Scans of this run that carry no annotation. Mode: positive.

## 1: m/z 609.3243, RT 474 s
609.323; I=100 / 607.429; I=17 / 607.250; I=13 / 590.448; I=13 / 553.272; I=20 / 548.249; I=17 / 455.249; I=13 / 405.165; I=13 / 399.230; I=13 / 321.255; I=13 / 313.018; I=13 / 308.197; I=13 / 301.253; I=15 / 296.235; I=16 / 294.210; I=14 / 267.128; I=13 / 252.177; I=14 / 233.150; I=17 / 217.177; I=15 / 209.119; I=15 / 193.142; I=16 / 175.127; I=13

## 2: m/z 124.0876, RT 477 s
124.088; I=100 / 123.078; I=11

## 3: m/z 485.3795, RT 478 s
485.376; I=100 / 483.368; I=12 / 483.221; I=3 / 469.390; I=3 / 467.377; I=2 / 449.372; I=3 / 447.399; I=3 / 441.272; I=3 / 419.318; I=3 / 381.269; I=3 / 293.223; I=2 / 283.190; I=3 / 274.224; I=5 / 242.999; I=3 / 233.087; I=5 / 209.115; I=5 / 182.088; I=4 / 179.110; I=3 / 173.129; I=3 / 165.120; I=2 / 151.073; I=5 / 99.085; I=4

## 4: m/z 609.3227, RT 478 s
609.326; I=100 / 607.494; I=10 / 607.456; I=18 / 607.405; I=11 / 607.350; I=58 / 607.198; I=8 / 606.461; I=7 / 554.281; I=11 / 551.286; I=13 / 539.308; I=7 / 532.420; I=10 / 497.218; I=9 / 497.148; I=7 / 352.146; I=8 / 350.233; I=7 / 306.238; I=8 / 293.153; I=8 / 215.146; I=7 / 183.130; I=8 / 177.106; I=7 / 111.064; I=8 / 95.087; I=8

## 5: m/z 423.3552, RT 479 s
407.366; I=55 / 327.270; I=41 / 311.107; I=44 / 293.108; I=65 / 269.221; I=46 / 260.173; I=50 / 257.209; I=62 / 243.206; I=52 / 237.056; I=45 / 236.138; I=41 / 217.200; I=41 / 208.156; I=41 / 202.160; I=50 / 201.169; I=53 / 201.139; I=40 / 191.169; I=41 / 180.991; I=100 / 162.961; I=50 / 151.071; I=48 / 147.120; I=44 / 137.116; I=41 / 135.093; I=41

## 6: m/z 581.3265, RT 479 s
581.324; I=100 / 579.404; I=19 / 579.309; I=11 / 579.269; I=9 / 526.254; I=9 / 525.284; I=17 / 511.294; I=11 / 507.237; I=10 / 481.275; I=15 / 479.253; I=17 / 449.199; I=13 / 407.198; I=11 / 306.157; I=11 / 298.238; I=9 / 262.999; I=15 / 237.089; I=13 / 231.086; I=9 / 221.008; I=17 / 209.150; I=9 / 188.992; I=12 / 183.101; I=9 / 95.084; I=12

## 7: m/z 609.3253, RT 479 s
607.343; I=100 / 606.469; I=12 / 606.418; I=10 / 574.502; I=9 / 553.280; I=12 / 552.159; I=9 / 551.286; I=13 / 551.202; I=9 / 498.140; I=10 / 419.224; I=11 / 405.307; I=9 / 405.240; I=10 / 321.154; I=12 / 299.251; I=11 / 295.223; I=20 / 226.111; I=10 / 221.202; I=9 / 183.142; I=12 / 175.158; I=11 / 175.090; I=9 / 159.113; I=12 / 95.087; I=10

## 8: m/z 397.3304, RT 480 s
397.327; I=100 / 395.346; I=14 / 395.223; I=6 / 381.316; I=6 / 379.327; I=6 / 363.322; I=5 / 314.249; I=6 / 314.168; I=8 / 287.287; I=5 / 284.326; I=5 / 281.143; I=5 / 273.198; I=5 / 271.123; I=5 / 262.261; I=5 / 261.210; I=7 / 247.247; I=9 / 199.134; I=6 / 167.138; I=9 / 161.134; I=6 / 114.097; I=6 / 95.044; I=7 / 85.122; I=10

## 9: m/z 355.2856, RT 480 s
353.320; I=100 / 353.301; I=96 / 353.217; I=35 / 340.215; I=32 / 335.315; I=28 / 332.309; I=25 / 332.207; I=28 / 331.303; I=60 / 319.309; I=41 / 311.301; I=49 / 301.266; I=42 / 289.301; I=29 / 279.243; I=74 / 279.206; I=21 / 269.256; I=27 / 265.259; I=44 / 239.096; I=36 / 233.228; I=37 / 227.136; I=51 / 213.188; I=35 / 200.173; I=27 / 113.058; I=38

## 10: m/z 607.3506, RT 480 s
607.348; I=100 / 605.456; I=14 / 605.416; I=23 / 605.330; I=40 / 551.322; I=9 / 551.295; I=10 / 550.196; I=9 / 533.262; I=10 / 507.461; I=9 / 495.225; I=10 / 477.130; I=8 / 453.325; I=10 / 447.378; I=10 / 397.285; I=12 / 381.172; I=8 / 377.338; I=9 / 349.189; I=11 / 297.241; I=8 / 292.198; I=8 / 279.188; I=11 / 217.041; I=9 / 197.077; I=10

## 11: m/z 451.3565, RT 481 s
449.324; I=39 / 391.338; I=60 / 273.184; I=35 / 261.191; I=50 / 247.174; I=38 / 243.214; I=32 / 242.205; I=27 / 239.179; I=33 / 217.201; I=29 / 213.162; I=38 / 205.186; I=28 / 203.182; I=71 / 202.164; I=41 / 201.158; I=100 / 199.156; I=27 / 189.162; I=53 / 187.151; I=84 / 177.161; I=57 / 175.143; I=54 / 159.113; I=31 / 124.064; I=30 / 95.080; I=33

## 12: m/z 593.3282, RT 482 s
593.336; I=100 / 591.406; I=24 / 577.476; I=13 / 491.354; I=12 / 465.203; I=12 / 429.318; I=11 / 381.163; I=13 / 339.305; I=13 / 314.280; I=11 / 299.151; I=12 / 293.172; I=11 / 287.277; I=12 / 279.203; I=17 / 275.192; I=14 / 227.232; I=13 / 227.119; I=13 / 223.149; I=13 / 210.083; I=15 / 199.139; I=14 / 159.099; I=13 / 109.070; I=13 / 107.082; I=16

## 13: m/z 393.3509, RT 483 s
391.307; I=80 / 295.247; I=52 / 284.088; I=51 / 281.208; I=46 / 273.266; I=43 / 255.204; I=100 / 239.180; I=66 / 233.045; I=39 / 225.159; I=56 / 219.209; I=51 / 211.144; I=40 / 201.169; I=72 / 171.111; I=60 / 145.101; I=49 / 139.153; I=100 / 137.137; I=47 / 131.092; I=38 / 109.098; I=66 / 107.084; I=63 / 105.072; I=65 / 97.098; I=52 / 91.053; I=43

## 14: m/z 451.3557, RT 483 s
451.350; I=100 / 449.327; I=27 / 449.255; I=16 / 433.348; I=14 / 417.372; I=17 / 393.299; I=14 / 391.312; I=19 / 390.184; I=18 / 301.222; I=19 / 287.196; I=15 / 254.183; I=16 / 253.153; I=16 / 245.159; I=15 / 206.197; I=19 / 191.186; I=16 / 189.158; I=21 / 188.145; I=16 / 171.115; I=16 / 139.078; I=20 / 133.102; I=23 / 119.076; I=15 / 107.089; I=22

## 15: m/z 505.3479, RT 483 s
505.350; I=100 / 503.427; I=8 / 503.332; I=6 / 502.434; I=8 / 489.460; I=5 / 470.397; I=8 / 462.308; I=8 / 462.280; I=8 / 461.318; I=7 / 454.381; I=4 / 453.330; I=6 / 448.238; I=6 / 435.289; I=6 / 428.337; I=2 / 379.241; I=8 / 309.250; I=5 / 194.117; I=8 / 181.047; I=3 / 179.110; I=9 / 163.081; I=11

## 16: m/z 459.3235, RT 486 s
459.327; I=100 / 457.363; I=30 / 457.309; I=9 / 444.270; I=4 / 440.357; I=16 / 439.353; I=21 / 411.376; I=10 / 374.237; I=3 / 303.232; I=3 / 251.195; I=3 / 245.227; I=5 / 243.207; I=7 / 227.163; I=5 / 221.149; I=7 / 220.140; I=4 / 200.152; I=3 / 191.175; I=4 / 187.042; I=3 / 179.099; I=4 / 175.134; I=3 / 127.107; I=5 / 109.100; I=6

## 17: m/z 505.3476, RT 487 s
505.350; I=100 / 503.378; I=9 / 503.327; I=7 / 502.361; I=4 / 490.352; I=6 / 487.399; I=6 / 487.344; I=5 / 481.380; I=7 / 466.371; I=4 / 464.361; I=8 / 463.351; I=18 / 462.132; I=4 / 433.290; I=3 / 379.355; I=6 / 367.178; I=5 / 310.264; I=5 / 249.123; I=4 / 233.120; I=9 / 211.111; I=3 / 199.129; I=3 / 187.139; I=10 / 159.113; I=7

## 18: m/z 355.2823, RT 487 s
355.280; I=100 / 333.711; I=3 / 332.156; I=6 / 331.300; I=24 / 330.926; I=7 / 329.654; I=9 / 322.264; I=16 / 315.133; I=7 / 313.295; I=15 / 279.235; I=23 / 253.249; I=4 / 233.211; I=9 / 222.043; I=13 / 218.195; I=6 / 201.120; I=12 / 185.098; I=10 / 163.137; I=16 / 144.084; I=17 / 131.088; I=18

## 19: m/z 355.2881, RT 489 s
355.288; I=100 / 353.212; I=16 / 334.322; I=8 / 332.311; I=25 / 331.301; I=13 / 331.245; I=11 / 297.277; I=12 / 149.126; I=22 / 147.089; I=12

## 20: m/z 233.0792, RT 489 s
233.077; I=100 / 216.134; I=3 / 213.242; I=2 / 101.014; I=5

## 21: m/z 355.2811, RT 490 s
355.279; I=100 / 353.273; I=18 / 353.088; I=11 / 350.016; I=7 / 349.283; I=21 / 338.310; I=9 / 335.332; I=17 / 335.293; I=15 / 335.190; I=11 / 331.299; I=26 / 271.233; I=18 / 200.143; I=17 / 183.158; I=33 / 143.109; I=12 / 97.102; I=11 / 97.044; I=37

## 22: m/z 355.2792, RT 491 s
355.281; I=100 / 353.258; I=16 / 331.296; I=29 / 313.290; I=8 / 310.333; I=15 / 283.255; I=17 / 235.242; I=19 / 118.091; I=12 / 117.073; I=20

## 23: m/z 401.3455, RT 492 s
399.369; I=25 / 399.310; I=100 / 399.151; I=22 / 384.320; I=19 / 383.357; I=32 / 383.316; I=22 / 383.247; I=17 / 382.244; I=22 / 381.355; I=44 / 381.320; I=26 / 365.314; I=16 / 317.264; I=32 / 247.245; I=20 / 239.172; I=23 / 233.233; I=24 / 227.182; I=14 / 222.106; I=19 / 220.211; I=14 / 202.140; I=17 / 163.077; I=39 / 161.121; I=17 / 127.080; I=14

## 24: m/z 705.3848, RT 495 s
705.382; I=100 / 703.535; I=36 / 703.463; I=40 / 702.531; I=21 / 702.456; I=20 / 650.292; I=18 / 476.242; I=21 / 447.162; I=23 / 395.119; I=14 / 375.192; I=19 / 365.141; I=60 / 361.119; I=14 / 355.157; I=14 / 287.011; I=15 / 273.125; I=15 / 262.193; I=14 / 233.177; I=41 / 211.035; I=18 / 175.129; I=37 / 174.120; I=13 / 117.093; I=58 / 115.078; I=29

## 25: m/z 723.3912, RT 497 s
723.395; I=100 / 721.507; I=9 / 721.360; I=14 / 707.488; I=7 / 679.461; I=11 / 622.416; I=8 / 622.331; I=10 / 621.306; I=11 / 593.312; I=8 / 565.258; I=7 / 563.379; I=9 / 522.308; I=7 / 505.332; I=9 / 481.394; I=9 / 389.261; I=10 / 329.166; I=9 / 279.730; I=8 / 256.214; I=7 / 213.133; I=10 / 199.100; I=10 / 189.108; I=7 / 117.092; I=13

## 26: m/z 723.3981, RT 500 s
723.393; I=100 / 721.554; I=4 / 721.385; I=6 / 667.328; I=11 / 621.401; I=4 / 611.283; I=6 / 593.315; I=4 / 556.207; I=3 / 555.205; I=4 / 538.212; I=4 / 537.189; I=5 / 521.258; I=5 / 499.138; I=4 / 447.314; I=4 / 447.287; I=4 / 436.195; I=5 / 321.132; I=4 / 313.192; I=4 / 244.159; I=4 / 175.131; I=5 / 115.079; I=4 / 99.063; I=3

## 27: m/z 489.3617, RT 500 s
489.356; I=100 / 487.368; I=17 / 487.080; I=4 / 452.355; I=5 / 449.305; I=4 / 448.284; I=4 / 412.351; I=6 / 411.354; I=5 / 407.345; I=3 / 357.346; I=3 / 333.275; I=5 / 303.241; I=9 / 303.159; I=4 / 243.160; I=7 / 236.116; I=4 / 235.130; I=9 / 235.107; I=12 / 234.118; I=20 / 233.116; I=66 / 211.140; I=7 / 209.108; I=8 / 183.108; I=5

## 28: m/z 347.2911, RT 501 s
347.295; I=100 / 345.317; I=3 / 331.359; I=7 / 272.148; I=6 / 258.305; I=4 / 237.222; I=5 / 207.118; I=6 / 133.103; I=8 / 113.012; I=5

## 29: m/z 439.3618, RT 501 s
439.361; I=100 / 437.345; I=9 / 437.311; I=13 / 422.334; I=7 / 405.343; I=6 / 377.327; I=6 / 341.272; I=7 / 311.230; I=8 / 302.199; I=9 / 275.194; I=9 / 267.200; I=8 / 232.185; I=6 / 230.202; I=7 / 229.194; I=7 / 215.184; I=9 / 215.115; I=6 / 214.168; I=7 / 199.040; I=7 / 191.179; I=10 / 159.102; I=6 / 154.094; I=10 / 81.067; I=6

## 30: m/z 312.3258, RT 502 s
312.324; I=100 / 310.230; I=4 / 294.191; I=8 / 214.210; I=6 / 175.138; I=3 / 167.106; I=9 / 150.090; I=8

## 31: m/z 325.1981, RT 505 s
325.201; I=100 / 323.331; I=3 / 323.307; I=2 / 323.197; I=3 / 323.145; I=2 / 320.723; I=1 / 308.130; I=3 / 271.176; I=3 / 269.115; I=3 / 171.119; I=6 / 157.102; I=1 / 156.091; I=4 / 126.166; I=2 / 125.138; I=3 / 97.102; I=3 / 83.080; I=3

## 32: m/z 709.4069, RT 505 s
709.411; I=100 / 707.393; I=81 / 653.359; I=4 / 651.330; I=5 / 579.271; I=5 / 577.264; I=4 / 449.221; I=3 / 365.133; I=5

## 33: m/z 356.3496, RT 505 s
354.372; I=31 / 354.275; I=28 / 338.341; I=54 / 338.315; I=100 / 303.305; I=64 / 222.041; I=63 / 171.150; I=72 / 163.119; I=55 / 153.132; I=52 / 97.100; I=72 / 97.061; I=90 / 95.084; I=76

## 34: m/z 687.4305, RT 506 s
685.513; I=10 / 614.342; I=12 / 613.359; I=62 / 611.338; I=11 / 537.280; I=11 / 483.224; I=29 / 483.193; I=19 / 481.209; I=24 / 427.154; I=22 / 371.081; I=22 / 369.086; I=11 / 315.039; I=47 / 297.025; I=100 / 295.005; I=15 / 267.014; I=17 / 251.021; I=28 / 249.004; I=20 / 225.038; I=36 / 223.029; I=22 / 207.028; I=17 / 177.025; I=11 / 175.138; I=11

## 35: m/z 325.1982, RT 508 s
325.199; I=100 / 323.161; I=2 / 309.240; I=5 / 309.162; I=3 / 307.261; I=3 / 269.116; I=4 / 210.130; I=2 / 173.134; I=6 / 163.068; I=3 / 123.113; I=6

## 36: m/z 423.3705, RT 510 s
421.308; I=52 / 421.241; I=43 / 407.366; I=52 / 405.068; I=47 / 328.248; I=42 / 311.124; I=59 / 294.114; I=42 / 272.251; I=43 / 269.233; I=58 / 257.187; I=82 / 237.052; I=76 / 219.175; I=44 / 217.202; I=43 / 200.978; I=50 / 191.141; I=42 / 188.137; I=43 / 180.994; I=100 / 175.145; I=44 / 173.136; I=48 / 162.976; I=99 / 135.115; I=57 / 97.102; I=53

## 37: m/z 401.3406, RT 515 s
399.358; I=26 / 399.294; I=100 / 399.236; I=27 / 399.171; I=18 / 383.348; I=26 / 381.263; I=17 / 381.171; I=8 / 305.191; I=13 / 275.259; I=28 / 223.147; I=28 / 215.157; I=37 / 214.189; I=30 / 205.151; I=36 / 204.177; I=23 / 180.182; I=24 / 179.172; I=20 / 163.076; I=76 / 159.096; I=14 / 83.081; I=29

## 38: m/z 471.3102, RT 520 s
471.305; I=100 / 469.359; I=12 / 469.270; I=5 / 453.368; I=4 / 435.443; I=5 / 412.316; I=5 / 397.358; I=5 / 369.346; I=4 / 353.193; I=5 / 290.227; I=5 / 289.254; I=8 / 261.107; I=13 / 252.309; I=4 / 251.280; I=5 / 219.212; I=5 / 213.131; I=4 / 212.132; I=5 / 170.157; I=7 / 162.112; I=6 / 127.083; I=5 / 99.075; I=6 / 97.102; I=5

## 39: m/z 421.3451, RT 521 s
421.341; I=100 / 419.300; I=5 / 404.332; I=3 / 325.241; I=4 / 243.176; I=7 / 218.167; I=6 / 217.195; I=5 / 217.159; I=75 / 189.158; I=3 / 180.988; I=8 / 177.163; I=3 / 175.146; I=7 / 173.130; I=5 / 171.114; I=5 / 163.111; I=3 / 109.104; I=4 / 85.100; I=4

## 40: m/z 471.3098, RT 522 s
471.311; I=100 / 469.406; I=4 / 469.356; I=7 / 454.479; I=9 / 454.441; I=5 / 451.442; I=7 / 435.468; I=4 / 434.342; I=4 / 413.388; I=3 / 373.276; I=5 / 349.267; I=3 / 344.325; I=4 / 337.093; I=7 / 262.098; I=6 / 261.124; I=7 / 229.157; I=5 / 215.109; I=4 / 211.104; I=5 / 209.094; I=6 / 200.137; I=4 / 167.171; I=4 / 151.140; I=7

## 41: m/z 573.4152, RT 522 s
571.451; I=73 / 571.407; I=38 / 570.478; I=17 / 539.444; I=12 / 513.370; I=13 / 423.288; I=14 / 415.227; I=13 / 401.321; I=13 / 366.051; I=12 / 365.143; I=20 / 337.036; I=15 / 318.187; I=18 / 317.166; I=100 / 297.238; I=27 / 289.202; I=12 / 261.103; I=18 / 251.179; I=13 / 187.136; I=15 / 182.102; I=13 / 165.136; I=17 / 151.059; I=13 / 145.095; I=14

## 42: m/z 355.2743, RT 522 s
353.349; I=78 / 353.265; I=60 / 337.285; I=49 / 337.249; I=59 / 337.131; I=36 / 313.292; I=43 / 311.334; I=73 / 295.157; I=41 / 285.297; I=45 / 284.287; I=57 / 255.165; I=40 / 237.268; I=100 / 227.135; I=59 / 222.052; I=52 / 222.021; I=17 / 203.170; I=81 / 197.078; I=72 / 163.146; I=58

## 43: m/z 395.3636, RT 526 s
395.369; I=100 / 393.342; I=51 / 393.192; I=24 / 380.343; I=12 / 378.322; I=13 / 339.355; I=13 / 323.258; I=17 / 299.148; I=14 / 289.260; I=23 / 280.259; I=12 / 241.137; I=13 / 194.206; I=13 / 157.130; I=12 / 145.105; I=14 / 145.090; I=14 / 143.106; I=16 / 139.111; I=23 / 133.101; I=20 / 127.039; I=21 / 124.095; I=20 / 121.103; I=13 / 109.063; I=13

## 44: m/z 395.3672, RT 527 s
395.364; I=100 / 393.332; I=39 / 289.283; I=34 / 269.194; I=21 / 263.246; I=19 / 241.202; I=31 / 236.238; I=19 / 233.214; I=22 / 199.169; I=23 / 195.121; I=28 / 193.196; I=24 / 189.169; I=31 / 159.113; I=33 / 157.121; I=35 / 147.115; I=19 / 142.164; I=24 / 139.102; I=21 / 133.105; I=21 / 109.106; I=24 / 105.066; I=25 / 98.107; I=21 / 91.031; I=28

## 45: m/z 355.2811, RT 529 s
353.329; I=98 / 353.218; I=52 / 314.142; I=76 / 295.234; I=48 / 189.123; I=82 / 172.165; I=89 / 159.124; I=80 / 133.087; I=100

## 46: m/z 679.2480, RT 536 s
677.527; I=20 / 677.484; I=26 / 676.488; I=13 / 456.331; I=10 / 383.124; I=11 / 367.323; I=10 / 366.140; I=31 / 365.137; I=100 / 365.051; I=15 / 338.111; I=23 / 337.106; I=42 / 336.275; I=9 / 310.284; I=10 / 253.208; I=10 / 253.162; I=10 / 234.189; I=11 / 159.085; I=12 / 133.105; I=12 / 125.097; I=11 / 117.097; I=10 / 117.070; I=15 / 115.077; I=10

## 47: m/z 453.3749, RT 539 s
453.380; I=100 / 451.427; I=16 / 450.317; I=9 / 411.311; I=10 / 394.343; I=17 / 393.351; I=59 / 295.267; I=11 / 275.285; I=13 / 269.221; I=10 / 264.186; I=9 / 263.202; I=9 / 255.200; I=17 / 243.208; I=12 / 215.182; I=14 / 203.179; I=20 / 193.178; I=13 / 191.181; I=49 / 175.153; I=9 / 151.077; I=9 / 125.126; I=9 / 123.109; I=23 / 95.086; I=13

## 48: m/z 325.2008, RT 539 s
325.200; I=100 / 323.204; I=3 / 323.157; I=3 / 307.175; I=5 / 267.133; I=4 / 227.208; I=4 / 177.164; I=6

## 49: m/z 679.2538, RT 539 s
677.488; I=6 / 677.439; I=7 / 676.573; I=8 / 664.445; I=7 / 635.502; I=6 / 420.286; I=7 / 411.355; I=6 / 395.339; I=10 / 371.242; I=6 / 366.136; I=36 / 366.065; I=6 / 365.135; I=100 / 365.071; I=19 / 360.207; I=6 / 338.098; I=16 / 337.103; I=54 / 335.186; I=6 / 200.165; I=6 / 199.164; I=8 / 184.140; I=7 / 125.125; I=9 / 101.061; I=8

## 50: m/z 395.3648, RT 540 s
395.368; I=100 / 393.347; I=12 / 337.118; I=14 / 321.332; I=9 / 261.264; I=10 / 239.161; I=7 / 219.220; I=10 / 199.174; I=8 / 195.100; I=10 / 187.152; I=8 / 185.123; I=8 / 167.172; I=12 / 159.111; I=8 / 151.135; I=11 / 145.090; I=8 / 133.069; I=8 / 131.082; I=11 / 127.146; I=12 / 111.122; I=8 / 109.099; I=11 / 95.090; I=10 / 81.069; I=8

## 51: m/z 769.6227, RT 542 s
769.616; I=100 / 767.617; I=4 / 767.553; I=6 / 715.478; I=5 / 621.415; I=3 / 505.336; I=3 / 421.368; I=3 / 409.332; I=3 / 363.165; I=3 / 359.326; I=3 / 349.248; I=4 / 309.280; I=6 / 305.162; I=4 / 303.155; I=3 / 291.202; I=5 / 283.257; I=5 / 217.206; I=4 / 199.175; I=4 / 174.088; I=3 / 157.115; I=6 / 117.092; I=13 / 104.075; I=3

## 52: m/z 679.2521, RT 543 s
677.480; I=10 / 677.432; I=7 / 676.605; I=7 / 676.479; I=8 / 676.434; I=9 / 425.361; I=8 / 375.324; I=9 / 366.143; I=20 / 365.133; I=100 / 365.072; I=12 / 365.037; I=7 / 338.099; I=25 / 337.096; I=40 / 311.277; I=5 / 300.255; I=6 / 283.257; I=7 / 261.122; I=6 / 231.194; I=5 / 219.143; I=6 / 199.163; I=7 / 175.146; I=7 / 117.091; I=7

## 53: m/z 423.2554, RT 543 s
423.252; I=42 / 420.315; I=18 / 407.351; I=21 / 407.299; I=17 / 359.305; I=21 / 329.179; I=24 / 311.141; I=21 / 293.116; I=17 / 245.228; I=20 / 241.197; I=20 / 238.057; I=23 / 231.186; I=17 / 229.193; I=26 / 191.169; I=19 / 189.097; I=20 / 180.992; I=100 / 180.185; I=16 / 179.082; I=18 / 173.126; I=21 / 147.120; I=16 / 123.116; I=18 / 83.090; I=19

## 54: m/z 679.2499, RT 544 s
677.527; I=6 / 677.458; I=8 / 676.601; I=4 / 559.442; I=6 / 381.316; I=7 / 366.147; I=4 / 366.130; I=5 / 365.993; I=6 / 365.139; I=100 / 365.018; I=8 / 339.110; I=5 / 338.098; I=7 / 337.110; I=32 / 307.229; I=4 / 283.264; I=4 / 247.200; I=4 / 238.124; I=4 / 195.115; I=5 / 163.075; I=4 / 85.101; I=4

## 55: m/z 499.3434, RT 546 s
497.432; I=54 / 476.420; I=48 / 462.461; I=43 / 457.273; I=51 / 441.300; I=45 / 411.408; I=62 / 374.333; I=60 / 340.271; I=43 / 270.242; I=40 / 261.092; I=51 / 185.152; I=71 / 185.102; I=100 / 125.132; I=49

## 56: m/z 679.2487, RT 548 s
677.542; I=4 / 409.356; I=7 / 366.138; I=25 / 365.140; I=100 / 365.052; I=4 / 338.106; I=8 / 337.109; I=40 / 337.059; I=9 / 283.257; I=5 / 233.077; I=5

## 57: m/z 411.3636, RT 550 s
409.336; I=81 / 407.360; I=56 / 395.406; I=68 / 395.312; I=63 / 395.147; I=13 / 393.355; I=54 / 392.359; I=14 / 354.353; I=33 / 353.324; I=76 / 311.242; I=21 / 278.212; I=60 / 275.270; I=26 / 271.210; I=48 / 261.100; I=73 / 252.134; I=43 / 229.157; I=44 / 173.110; I=62 / 170.105; I=48 / 161.102; I=100

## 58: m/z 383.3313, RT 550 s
383.327; I=100 / 381.340; I=15 / 381.312; I=9 / 381.107; I=11 / 350.313; I=9 / 347.372; I=11 / 338.329; I=11 / 327.220; I=10 / 325.298; I=11 / 304.334; I=10 / 299.281; I=7 / 249.212; I=10 / 247.246; I=11 / 224.248; I=8 / 216.055; I=12 / 191.182; I=9 / 175.101; I=16 / 163.155; I=10 / 150.109; I=6 / 121.111; I=14 / 107.082; I=9 / 105.072; I=7

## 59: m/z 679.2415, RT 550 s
677.603; I=6 / 677.464; I=8 / 663.475; I=5 / 661.414; I=5 / 597.967; I=4 / 469.327; I=6 / 367.136; I=9 / 366.151; I=15 / 366.119; I=10 / 366.085; I=10 / 365.714; I=6 / 365.139; I=100 / 365.052; I=8 / 338.104; I=13 / 337.106; I=59 / 283.268; I=5 / 257.137; I=5 / 253.147; I=5 / 191.145; I=5 / 158.103; I=7 / 109.106; I=5 / 99.045; I=5

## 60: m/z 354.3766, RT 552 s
352.217; I=63 / 337.237; I=67 / 310.315; I=100 / 288.717; I=37 / 214.999; I=94 / 151.102; I=80 / 117.093; I=71

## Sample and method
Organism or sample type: Homo sapiens
MS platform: maXis
This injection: extract: 80% methanol; method: reverse phase C18, positive ESI, maXis II; treatment: decomposition of donor body outdoors; clinical group: deceased; material: skin swab
Title: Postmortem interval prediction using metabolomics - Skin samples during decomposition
